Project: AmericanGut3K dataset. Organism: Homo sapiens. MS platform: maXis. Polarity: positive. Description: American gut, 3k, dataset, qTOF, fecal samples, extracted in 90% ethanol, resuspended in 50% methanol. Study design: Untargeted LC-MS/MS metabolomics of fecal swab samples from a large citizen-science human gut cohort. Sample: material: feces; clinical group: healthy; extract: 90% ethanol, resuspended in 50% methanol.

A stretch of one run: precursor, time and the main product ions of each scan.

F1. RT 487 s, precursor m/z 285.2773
above 33% of base peak:
285.2784
8-33%:
83.0900, 97.0602, 103.0750, 121.0958, 150.1276, 153.1228, 167.1405, 173.1520, 283.2648
below 8%:
84.0882, 85.0987, 97.0979, 117.0949, 119.0738, 125.0933, 129.0903, 146.0526, 154.1243, 199.0597, 215.1923, 219.8567, 233.2139, 239.1453, 247.2407, 265.2499, 283.1426

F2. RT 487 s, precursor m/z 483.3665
above 33% of base peak:
483.3662
8-33%:
464.3840
below 8%:
80.0504, 91.0549, 93.0715, 95.0873, 111.0775, 115.9660, 133.0827, 153.1264, 168.1025, 180.1001, 194.1140, 195.1172, 206.1128, 221.1505, 227.0651, 237.1768, 263.2625, 313.2797, 338.2871, 369.3507, 424.3648, 432.3621, 435.3843, 437.4038, 438.4076, 443.3549, 459.2298, 465.3814, 480.3784, 480.5568, 481.2622, 481.3539, 481.3886, 481.5515

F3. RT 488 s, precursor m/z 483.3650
above 33% of base peak:
483.3648
below 8%:
87.0418, 93.0718, 98.9833, 147.0696, 175.1074, 189.1212, 194.1118, 197.0881, 225.8322, 258.1531, 327.1459, 343.3080, 380.2261, 386.3757, 424.4053, 440.4049, 445.4040, 463.3862, 464.3893, 465.3894, 480.3879, 481.2603, 481.3587, 481.3924

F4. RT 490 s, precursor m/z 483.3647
above 33% of base peak:
483.3657
below 8%:
87.0413, 131.0849, 152.9004, 153.1150, 219.2206, 230.1710, 272.8860, 312.2977, 423.9684, 463.3709, 464.3855, 481.2655, 481.3656

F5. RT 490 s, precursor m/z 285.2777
above 33% of base peak:
285.2783
8-33%:
83.0876, 85.1012, 121.0998, 239.1510
below 8%:
81.0695, 87.0795, 97.0982, 103.0709, 111.1145, 125.1259, 139.1095, 140.1078, 153.1217, 215.2038, 240.2662, 242.0863, 265.2477

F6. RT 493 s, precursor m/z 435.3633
above 33% of base peak:
98.9826
8-33%:
311.2946
below 8%:
85.1012, 99.1154, 99.9890, 116.9956, 120.0967, 165.0630, 173.0282, 175.1459, 177.1322, 181.9857, 187.1335, 192.0921, 194.9917, 196.9793, 197.0217, 219.2133, 249.0812, 259.1386, 261.1590, 266.2849, 267.0747, 267.1729, 292.1495, 335.2290, 347.1761, 367.9872, 375.1970, 378.2289, 389.3203, 399.3266, 417.3740, 433.2990, 433.3409, 433.3759

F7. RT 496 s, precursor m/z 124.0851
above 33% of base peak:
124.0856
below 8%:
83.0600

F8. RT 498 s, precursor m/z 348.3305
above 33% of base peak:
86.0947, 95.0825, 97.1000, 109.1007, 121.0989, 172.1157, 213.1247, 237.1652, 307.2400

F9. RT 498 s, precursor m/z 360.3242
above 33% of base peak:
360.3261
8-33%:
93.0682, 98.0577, 136.0759, 165.1611, 278.2592, 358.3698
below 8%:
95.0451, 126.0879, 126.1355, 133.0609, 135.1153, 145.1006, 162.9025, 222.1895, 240.2568, 268.2971, 288.1845, 289.2529, 357.3169, 357.7327, 358.2808

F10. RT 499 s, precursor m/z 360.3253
above 33% of base peak:
360.3268
8-33%:
255.2326, 269.0999, 358.3722
below 8%:
91.0542, 95.0847, 122.1056, 124.0722, 132.0851, 133.1018, 151.0907, 186.1579, 187.0602, 221.1232, 232.2023, 236.2008, 262.1817, 266.2491, 268.3018, 290.2563, 358.3336, 358.7528

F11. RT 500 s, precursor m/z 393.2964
above 33% of base peak:
393.2992
8-33%:
149.0219, 167.0310, 191.1756, 391.2954
below 8%:
81.0647, 109.0933, 121.0258, 123.1141, 130.0777, 145.0965, 154.1324, 161.1340, 167.0989, 169.0578, 173.1350, 177.0692, 203.1422, 212.1464, 215.1743, 219.2227, 265.1914, 279.1501, 281.1789, 334.2086, 359.3771, 363.3215, 391.1532, 391.1973

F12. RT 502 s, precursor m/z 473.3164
above 33% of base peak:
249.0680, 305.1279, 361.1926, 417.2556, 473.3202
8-33%:
88.0375, 362.1982, 418.2565, 471.3245
below 8%:
85.1003, 93.0687, 116.0508, 124.1227, 125.1325, 139.1144, 139.1449, 152.0623, 163.1474, 173.0302, 181.1904, 197.9761, 220.1670, 281.1036, 306.1331, 329.3221, 355.2776, 370.9217, 411.3570, 441.3657, 453.3582, 456.3643, 470.3598, 470.3999, 470.9128, 471.4044, 471.4319

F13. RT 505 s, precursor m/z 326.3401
above 33% of base peak:
284.2941, 326.3416
8-33%:
148.1593, 186.2199, 285.2966
below 8%:
86.0928, 87.0432, 102.9462, 103.8787, 121.0951, 127.1062, 163.0806, 172.1681, 179.1423, 187.1439, 221.1318, 223.1275, 230.1986, 243.2124, 255.2098, 267.2523, 282.3078, 289.1712, 307.2266, 324.2362, 324.2971, 324.3295

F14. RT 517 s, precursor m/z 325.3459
above 33% of base peak:
83.0451, 85.0997, 97.1029, 101.0596, 111.1130, 132.0984, 153.1618, 154.1648, 184.2000, 186.2185, 194.1951, 240.1780, 242.2323, 243.0522, 284.2962, 285.2980, 310.2995

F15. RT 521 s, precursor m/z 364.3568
above 33% of base peak:
364.3573
8-33%:
87.0441, 308.2959, 320.3089
below 8%:
173.1335, 182.0996, 183.1141, 209.1152, 251.1988, 295.1628, 362.3510

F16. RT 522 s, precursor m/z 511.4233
above 33% of base peak:
511.4263
8-33%:
493.4287, 509.4155
below 8%:
117.0920, 120.0915, 123.1164, 142.0242, 155.1917, 187.1327, 194.1206, 215.1681, 228.2242, 267.1649, 281.2279, 287.1883, 297.2638, 311.3102, 320.2003, 327.2382, 331.3232, 339.2962, 368.2752, 370.1856, 381.2941, 391.3264, 394.2110, 401.1589, 440.4149, 449.2035, 451.4167, 494.4363, 508.3553, 508.5043, 508.5486, 509.3563, 509.5483

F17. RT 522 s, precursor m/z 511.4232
above 33% of base peak:
511.4253
8-33%:
508.5442
below 8%:
87.0817, 89.0367, 89.0546, 102.0675, 128.0634, 142.0269, 149.1325, 163.1221, 177.1172, 184.0645, 189.1613, 198.1061, 207.1290, 215.1783, 217.1388, 219.1745, 236.2112, 251.1857, 256.2583, 283.2632, 288.0297, 341.3250, 366.2518, 386.3750, 393.1776, 448.3912, 451.4048, 452.4182, 464.1681, 493.4169, 494.4176, 495.7812, 508.4871, 509.5534

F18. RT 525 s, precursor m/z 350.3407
above 33% of base peak:
350.3413
below 8%:
86.0945, 109.0640, 123.1115, 128.1089, 134.0983, 140.1073, 143.0797, 151.1098, 153.1978, 179.1426, 252.2616, 281.1931, 305.0930, 347.9899, 348.3283, 348.3531, 348.7528

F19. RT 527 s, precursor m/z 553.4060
above 33% of base peak:
553.4086
below 8%:
85.0659, 89.0552, 95.0860, 98.9833, 109.0539, 117.0911, 123.1156, 134.1048, 137.1328, 141.0726, 159.1175, 182.1546, 197.1374, 204.1301, 239.2362, 253.1894, 256.1568, 257.2266, 265.2544, 266.2559, 269.2344, 275.7614, 282.2784, 295.0527, 312.2877, 371.2165, 390.3616, 510.4848, 514.3623, 534.4916, 550.4137, 551.3514, 551.3947, 551.4545, 551.5125

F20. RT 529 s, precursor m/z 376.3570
above 33% of base peak:
376.3586
8-33%:
99.0774, 131.0707, 270.8313, 360.3426, 374.2433
below 8%:
86.0924, 147.1149, 153.1101, 165.0732, 166.1187, 176.1096, 250.1716, 330.3219, 374.3624

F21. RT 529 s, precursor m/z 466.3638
above 33% of base peak:
466.3669
8-33%:
79.0541, 98.9826, 105.0708, 109.1035, 124.0742, 126.0207, 146.0914, 165.0407, 173.1067, 196.1297, 205.1901, 224.0637, 226.0390, 385.7675, 420.3525, 421.3450, 421.3643, 425.3887, 463.3718, 463.4102
below 8%:
83.0822, 95.0843, 121.1005, 123.1169, 177.0884, 179.0719, 195.1711, 198.1172, 204.0817, 205.1496, 211.0853, 225.0590, 267.1821, 285.0056, 341.3204

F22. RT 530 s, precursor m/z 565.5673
above 33% of base peak:
282.2793, 310.3090, 565.5671
8-33%:
115.0751, 135.1168, 265.2482, 281.2907, 283.2790, 284.2970, 299.3061, 309.3265, 311.3087, 327.3388, 562.4125
below 8%:
98.9806, 111.0791, 111.1103, 117.0776, 130.0950, 132.0812, 139.1080, 151.1527, 157.1193, 158.1120, 184.1266, 206.2052, 239.2298, 246.1409, 264.2695, 281.2325, 285.2614, 328.3412, 546.4770, 550.5191, 563.3334, 563.4119

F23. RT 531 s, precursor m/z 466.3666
above 33% of base peak:
466.3665
8-33%:
420.3565
below 8%:
98.9841, 127.1391, 131.0820, 133.0837, 137.0597, 138.0550, 148.1080, 167.0566, 173.0574, 177.0791, 182.0951, 184.0172, 209.1173, 217.1883, 221.1308, 245.2227, 247.2408, 252.1776, 267.2062, 280.2220, 291.2025, 309.2432, 311.3077, 341.2903, 347.2379, 421.3613, 425.3781, 426.3884, 432.3562, 445.3708, 447.2585, 463.3670, 464.3244, 464.3856

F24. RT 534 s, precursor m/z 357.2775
above 33% of base peak:
357.2789
8-33%:
195.1399, 203.1785, 355.3388
below 8%:
81.0727, 105.0633, 117.0534, 117.0664, 119.0734, 120.0865, 121.0968, 123.0774, 123.1086, 124.1210, 149.1293, 159.1168, 161.1294, 167.1024, 171.1153, 182.0388, 187.1452, 192.1277, 215.1775, 222.1523, 235.0749, 247.1694, 248.1745, 249.1857, 253.1864, 261.1885, 263.1988, 275.1903, 312.3256, 339.2669, 355.2635, 355.2867

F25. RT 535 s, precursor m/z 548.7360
above 33% of base peak:
117.0895, 175.1335
8-33%:
95.0813, 146.1142, 157.1184, 173.0743, 220.1806, 233.1697, 489.3872, 546.3940, 546.4623, 546.8907
below 8%:
81.0308, 97.0630, 99.0417, 108.0826, 123.1134, 131.0818, 135.1143, 204.1510, 227.1994, 229.1470, 233.1371, 251.1791, 291.2183, 292.2241, 349.2544, 364.2227, 367.2618, 372.3192, 374.2528, 393.3271, 430.3607, 499.3577, 545.3767, 545.4313

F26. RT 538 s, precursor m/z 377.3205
above 33% of base peak:
377.3198
8-33%:
83.0859, 109.1014, 183.1109, 197.1232, 199.1447, 251.1769, 253.1884, 339.2743, 357.2762
below 8%:
108.0896, 125.1297, 129.0778, 130.0715, 142.0774, 145.1046, 157.0976, 159.1172, 167.0738, 179.0908, 184.1157, 191.1870, 195.1261, 211.1561, 225.1633, 231.1039, 239.1697, 254.1796, 271.2419, 293.2072, 308.2393, 321.2512, 356.2669, 358.2342, 358.2880, 375.3785

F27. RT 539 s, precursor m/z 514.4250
above 33% of base peak:
514.4271
below 8%:
85.1019, 93.0689, 95.0555, 97.1011, 111.0450, 128.0660, 129.0710, 133.0832, 159.1157, 161.1361, 181.0834, 192.1144, 198.1150, 206.1505, 217.1097, 224.2399, 225.2297, 229.1265, 271.2471, 300.2751, 369.3552, 371.3582, 386.3692, 387.1467, 424.3492, 426.3440, 437.3981, 471.3388, 493.4659, 496.4202, 496.4702, 497.4178, 511.4169, 512.4335, 512.5145

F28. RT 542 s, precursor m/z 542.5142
above 33% of base peak:
524.5042, 542.5143
8-33%:
270.2782, 506.4930, 525.5095, 540.5448
below 8%:
80.0566, 87.0447, 109.1033, 117.0893, 128.0651, 131.0758, 135.1172, 154.1199, 181.0854, 186.1241, 191.1815, 199.1212, 238.2471, 252.2691, 253.2740, 256.2679, 265.2826, 271.2779, 291.3117, 296.2552, 312.2842, 488.4943, 508.4907, 522.5037, 526.5120, 528.0458, 539.4275, 539.4601, 540.4427, 540.5038

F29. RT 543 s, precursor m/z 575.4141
above 33% of base peak:
117.0901, 175.1300, 186.1229, 233.1750
8-33%:
81.0323, 115.0744, 119.0860, 135.1198, 147.1104, 154.0725, 157.1021, 159.1168, 176.1377, 204.1561, 244.1631, 255.2032, 262.1949, 273.1859, 291.2140, 349.2600, 559.4619, 560.4739, 572.4603, 573.4700, 573.8860, 575.4070
below 8%:
84.0925, 131.0821, 215.1427, 216.1457, 252.1940, 299.7182, 371.2362, 558.4675, 573.3181, 573.4179

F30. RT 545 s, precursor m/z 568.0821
above 33% of base peak:
282.2786, 310.3101, 565.5663
8-33%:
117.0894, 175.1299, 281.2934, 283.2815, 299.3027, 309.3266, 311.3138, 327.3366, 566.5705
below 8%:
87.0440, 101.0942, 146.1098, 233.1778, 300.3082, 312.3162, 328.3391, 564.4930, 565.3415, 565.4309

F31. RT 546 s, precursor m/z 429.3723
above 33% of base peak:
165.0892, 429.3723
8-33%:
163.1099
below 8%:
81.0676, 85.1010, 135.0787, 137.0957, 139.0739, 149.0952, 151.0750, 159.1170, 164.1140, 166.0925, 175.1101, 177.0891, 187.1072, 189.1263, 191.1050, 201.1270, 203.1047, 205.1207, 219.1351, 233.1516, 247.1649, 261.1823, 275.1980, 289.2131, 345.2862, 373.3112, 411.3565, 427.3014, 427.3546

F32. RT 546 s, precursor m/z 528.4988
above 33% of base peak:
238.2556, 256.2609, 510.4886, 528.5007
8-33%:
151.1500, 160.0721, 238.2339, 252.2694, 257.2689, 258.2455, 258.2676, 266.3344, 270.2805, 272.2630, 380.8919, 511.4871, 512.5012, 525.4448, 526.4268
below 8%:
87.0267, 109.1029, 163.0823, 183.1120, 219.2064, 220.2141, 240.2601, 283.2605, 313.2633, 404.9174, 408.0139, 453.4131, 467.4013, 469.3761, 492.4796, 493.4859, 526.3740

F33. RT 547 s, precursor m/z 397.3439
above 33% of base peak:
397.3466
8-33%:
83.0836, 97.0633, 109.0610, 135.1148, 352.0509, 395.3363
below 8%:
95.0823, 97.0984, 98.0628, 119.0850, 126.1343, 133.0654, 144.0787, 159.0829, 161.0941, 175.1418, 186.1701, 190.8946, 198.0997, 205.1869, 221.2243, 239.1730, 252.1781, 253.1952, 256.2944, 285.1017, 298.2277, 298.8066, 299.1565, 339.2617, 371.2322, 377.1192, 378.3426, 379.3290, 388.9571

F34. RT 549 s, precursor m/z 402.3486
above 33% of base peak:
402.3486
8-33%:
136.0511, 137.0581, 138.0656, 177.0893
below 8%:
97.0993, 99.1186, 121.0635, 122.0680, 123.0420, 123.1190, 125.1301, 135.0768, 147.0497, 149.0545, 149.0987, 150.0652, 151.0744, 155.0655, 161.0588, 163.0739, 164.0781, 178.0932, 179.0951, 191.1049, 192.1114, 193.1234, 220.1473, 388.3297, 400.3170

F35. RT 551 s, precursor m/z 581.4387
above 33% of base peak:
581.4401
below 8%:
79.0541, 81.0661, 89.0574, 111.0405, 136.1164, 139.1074, 143.0879, 161.1278, 165.1260, 176.1304, 185.1160, 186.1255, 215.1496, 245.2304, 265.2516, 279.2297, 282.2806, 283.2577, 299.2464, 314.2968, 323.2854, 340.2319, 362.3564, 372.3249, 389.2586, 416.2544, 427.3179, 478.4053, 516.3313, 545.5012, 578.4325, 578.4783, 579.2382, 579.4357, 579.5347

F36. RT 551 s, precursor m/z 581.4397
above 33% of base peak:
581.4392
below 8%:
109.0995, 151.1012, 186.1257, 199.1459, 227.1680, 227.2045, 229.1478, 233.1745, 243.1490, 244.1614, 271.7506, 281.2443, 282.2769, 283.2440, 283.2872, 298.3064, 310.3060, 324.2859, 373.9530, 381.1869, 409.2679, 535.5194, 564.4830, 564.5427, 578.4824, 579.2601, 579.4552, 579.5477

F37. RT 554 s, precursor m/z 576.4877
above 33% of base peak:
227.1987
8-33%:
199.1649, 573.3644, 574.3866
below 8%:
108.0822, 117.0798, 137.1057, 145.0974, 149.1292, 163.1543, 167.0812, 170.1082, 171.1408, 173.1339, 186.1259, 194.1328, 203.1415, 217.1556, 228.2015, 229.1998, 255.2379, 265.2598, 283.2213, 300.2911, 310.3079, 321.2344, 332.1513, 354.3020, 408.1940, 417.1130, 537.1749, 559.4886, 560.4763, 574.4477, 574.5045, 576.4898

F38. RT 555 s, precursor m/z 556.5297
above 33% of base peak:
538.5182, 556.5295
8-33%:
227.1980, 252.2673, 270.2787, 520.5073, 539.5214
below 8%:
81.0667, 87.0426, 123.1179, 124.0845, 171.1378, 226.2537, 240.2676, 250.2517, 253.2692, 262.2483, 264.2679, 265.2679, 268.2619, 271.2798, 272.2866, 288.2861, 298.2739, 312.2900, 431.3535, 480.7603, 502.4949, 521.5114, 535.4895, 536.5029, 537.5016, 538.4632, 540.5274, 554.4276, 554.5232

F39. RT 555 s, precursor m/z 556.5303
above 33% of base peak:
538.5190, 556.5294
8-33%:
252.2679, 270.2774, 520.5082, 539.5211
below 8%:
95.0854, 97.1010, 123.1144, 124.0868, 139.1104, 149.1316, 227.2004, 233.2294, 240.2658, 253.2709, 264.2654, 268.2607, 269.2675, 271.2819, 283.2621, 286.2773, 288.2876, 294.2875, 296.2565, 312.2881, 521.5171, 522.5125, 536.5038, 537.5113, 540.5289, 553.4327, 554.4516, 554.5555

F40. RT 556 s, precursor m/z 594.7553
above 33% of base peak:
117.0903, 175.1313, 186.1206, 576.5707
8-33%:
81.0291, 121.1025, 137.1039, 204.1593, 215.1465, 233.1721, 236.2357, 252.2687, 264.2145, 264.2730, 265.2720, 270.7034, 278.2938, 283.2960, 309.2213, 311.3029, 313.2012, 327.3390, 331.2173, 349.2523, 353.2500, 368.2663, 418.2904, 429.2754, 496.4783, 497.4852, 533.4515, 544.5401, 573.4858, 578.5462, 591.4839, 592.5023
